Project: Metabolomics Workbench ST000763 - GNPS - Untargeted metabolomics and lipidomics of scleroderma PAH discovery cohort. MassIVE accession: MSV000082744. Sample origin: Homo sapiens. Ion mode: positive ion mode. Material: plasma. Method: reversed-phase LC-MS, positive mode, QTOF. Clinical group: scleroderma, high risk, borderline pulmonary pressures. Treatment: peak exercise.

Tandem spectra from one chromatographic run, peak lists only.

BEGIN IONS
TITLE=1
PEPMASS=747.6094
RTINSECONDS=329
184.073 48
689.559 100
747.602 94
END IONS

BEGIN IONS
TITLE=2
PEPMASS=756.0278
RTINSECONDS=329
125.001 4
184.074 100
185.076 14
756.037 9
END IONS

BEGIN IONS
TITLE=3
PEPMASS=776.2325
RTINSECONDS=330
184.073 14
223.062 6
266.999 4
281.052 19
297.082 6
341.020 14
355.071 32
371.103 35
389.102 2
415.026 3
429.088 19
445.123 17
489.254 3
503.105 22
519.140 5
571.472 5
593.452 47
616.164 4
617.177 19
689.553 4
717.443 57
723.565 2
725.563 2
730.547 9
741.197 13
754.552 4
774.040 3
776.235 100
END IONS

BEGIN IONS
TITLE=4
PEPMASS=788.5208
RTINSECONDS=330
184.073 15
730.539 100
END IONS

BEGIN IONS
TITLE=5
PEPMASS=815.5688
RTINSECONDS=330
184.075 25
185.078 6
219.174 37
233.190 18
599.507 9
626.523 15
632.475 7
643.469 7
732.545 6
755.531 10
756.536 13
756.562 8
757.546 100
776.503 10
798.550 11
798.615 5
804.529 7
804.581 4
END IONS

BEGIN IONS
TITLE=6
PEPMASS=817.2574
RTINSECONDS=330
59.065 5
179.108 9
184.076 20
219.173 19
470.219 7
526.289 4
688.394 7
730.484 4
730.537 100
744.440 9
744.473 5
777.507 6
795.051 5
800.510 13
804.549 7
817.250 25
END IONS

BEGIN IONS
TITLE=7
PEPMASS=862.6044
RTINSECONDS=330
184.073 10
804.554 100
862.605 21
END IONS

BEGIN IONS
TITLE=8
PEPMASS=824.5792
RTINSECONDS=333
184.073 11
607.511 1
625.524 1
641.520 1
683.505 1
742.556 1
765.495 2
765.540 1
765.577 1
766.537 8
766.575 1
806.547 1
806.576 1
807.529 1
824.576 100
END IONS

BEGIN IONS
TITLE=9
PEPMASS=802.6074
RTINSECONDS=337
203.144 6
219.174 100
220.177 71
619.470 6
729.466 10
743.461 7
785.527 46
END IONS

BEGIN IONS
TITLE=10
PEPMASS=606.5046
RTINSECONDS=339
177.091 5
323.112 7
373.305 4
405.374 5
429.373 35
431.399 7
489.393 100
589.399 7
606.496 13
END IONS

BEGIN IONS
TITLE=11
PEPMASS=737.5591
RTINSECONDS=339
184.075 2
185.077 1
554.491 11
596.480 2
678.479 20
737.550 100
END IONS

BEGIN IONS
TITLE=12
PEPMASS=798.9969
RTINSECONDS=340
184.071 100
362.173 8
496.333 10
613.514 55
615.475 7
739.433 12
739.471 12
739.548 24
740.566 47
778.530 16
779.551 55
780.553 12
781.555 4
799.004 51
END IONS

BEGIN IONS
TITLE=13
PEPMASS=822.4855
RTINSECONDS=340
184.074 20
496.338 2
637.524 4
639.487 13
681.438 3
740.522 2
756.559 3
757.559 8
762.564 4
763.481 12
764.558 40
804.570 3
804.605 5
822.488 100
END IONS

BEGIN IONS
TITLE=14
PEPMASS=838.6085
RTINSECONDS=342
184.073 12
578.521 4
780.554 100
838.602 29
END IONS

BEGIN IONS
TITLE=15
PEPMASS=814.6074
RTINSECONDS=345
184.074 18
756.552 100
END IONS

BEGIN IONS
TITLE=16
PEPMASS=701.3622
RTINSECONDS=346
184.073 100
683.561 11
END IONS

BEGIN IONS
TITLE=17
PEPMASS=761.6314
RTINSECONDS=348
184.073 28
703.573 100
END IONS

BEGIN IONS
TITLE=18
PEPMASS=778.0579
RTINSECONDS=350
184.074 45
595.472 11
719.464 18
726.550 6
756.549 100
757.552 25
758.564 9
END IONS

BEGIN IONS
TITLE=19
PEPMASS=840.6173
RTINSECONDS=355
184.074 25
782.569 100
END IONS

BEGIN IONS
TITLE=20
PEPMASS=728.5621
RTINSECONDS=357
146.981 13
184.073 91
523.472 23
545.453 56
669.443 100
726.206 4
END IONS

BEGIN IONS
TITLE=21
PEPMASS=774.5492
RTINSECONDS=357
184.073 11
715.471 3
716.557 38
774.551 100
END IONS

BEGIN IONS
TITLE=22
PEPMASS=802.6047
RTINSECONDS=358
184.072 31
219.173 26
220.177 13
597.488 5
619.469 64
743.460 72
744.552 100
785.526 6
END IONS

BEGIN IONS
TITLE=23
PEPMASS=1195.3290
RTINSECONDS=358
184.071 1
621.488 3
622.494 2
692.492 1
693.510 2
729.581 3
730.595 1
751.565 11
752.563 6
754.535 2
755.550 3
778.543 4
779.515 2
782.546 2
802.511 1
802.544 2
803.548 2
804.543 28
805.553 11
806.554 6
828.549 7
829.561 5
854.566 2
1164.312 2
1165.287 2
1195.325 100
END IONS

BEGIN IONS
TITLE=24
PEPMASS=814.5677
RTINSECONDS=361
184.073 13
339.270 1
341.307 1
342.308 1
499.306 1
504.346 1
550.332 1
627.536 2
628.529 2
628.555 1
629.540 12
673.519 6
755.540 1
756.556 7
779.549 2
806.571 12
814.570 100
END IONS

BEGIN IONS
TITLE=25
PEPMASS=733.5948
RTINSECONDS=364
125.000 4
184.073 100
185.076 33
731.211 5
END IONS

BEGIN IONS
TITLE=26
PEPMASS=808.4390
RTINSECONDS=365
125.000 6
184.073 100
185.076 45
186.078 20
805.997 11
END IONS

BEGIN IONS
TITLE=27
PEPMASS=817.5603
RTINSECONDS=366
184.074 39
645.484 14
759.570 8
769.477 17
806.569 100
807.577 13
808.577 12
809.579 10
810.583 6
END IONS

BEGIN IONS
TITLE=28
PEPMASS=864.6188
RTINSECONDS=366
184.074 11
806.569 100
864.623 19
END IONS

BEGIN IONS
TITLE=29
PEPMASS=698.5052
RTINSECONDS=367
119.086 19
337.274 7
547.396 4
557.494 11
681.472 100
698.505 63
END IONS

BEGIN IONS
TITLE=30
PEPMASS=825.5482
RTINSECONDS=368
184.075 41
478.330 12
621.506 5
623.507 5
642.532 11
684.538 33
684.570 7
766.471 6
767.576 100
782.565 7
782.589 4
783.582 13
784.561 8
784.600 4
808.574 7
END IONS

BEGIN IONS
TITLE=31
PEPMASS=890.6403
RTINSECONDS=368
184.073 15
630.562 6
759.566 6
807.574 33
832.585 100
890.638 22
END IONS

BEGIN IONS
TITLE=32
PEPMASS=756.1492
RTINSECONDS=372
184.074 100
185.069 10
END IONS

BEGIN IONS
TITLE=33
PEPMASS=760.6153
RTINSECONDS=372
125.000 7
184.073 100
185.076 56
186.077 31
758.148 10
END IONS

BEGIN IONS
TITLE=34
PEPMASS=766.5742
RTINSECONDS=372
184.073 20
581.542 2
623.504 4
624.506 6
625.510 45
758.569 18
766.564 100
END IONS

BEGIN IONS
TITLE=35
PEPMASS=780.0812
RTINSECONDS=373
146.982 5
184.072 73
185.076 6
575.505 15
597.485 58
624.508 9
721.475 85
758.567 59
759.572 100
760.575 42
END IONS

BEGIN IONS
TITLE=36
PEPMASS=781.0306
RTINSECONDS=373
146.981 17
184.072 58
185.078 5
465.230 6
575.501 30
597.484 100
598.476 5
598.497 12
721.475 99
722.486 18
758.578 17
759.576 10
760.582 13
761.577 11
762.578 7
781.023 16
END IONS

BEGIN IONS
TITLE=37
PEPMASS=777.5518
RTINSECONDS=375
184.072 2
419.260 1
443.265 1
478.270 1
478.329 10
502.252 1
502.328 12
509.316 1
521.306 1
575.504 5
576.507 1
637.418 2
649.416 4
664.276 1
737.427 1
737.447 1
758.565 1
775.054 1
777.541 100
END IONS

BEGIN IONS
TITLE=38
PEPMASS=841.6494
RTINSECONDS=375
184.073 12
758.567 100
783.570 11
841.640 8
END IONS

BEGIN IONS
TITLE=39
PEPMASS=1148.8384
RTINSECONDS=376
184.072 9
721.486 6
758.567 81
759.571 41
780.552 100
781.553 46
1148.838 60
END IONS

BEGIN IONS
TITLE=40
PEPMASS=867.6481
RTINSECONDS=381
184.073 14
784.581 100
809.591 34
END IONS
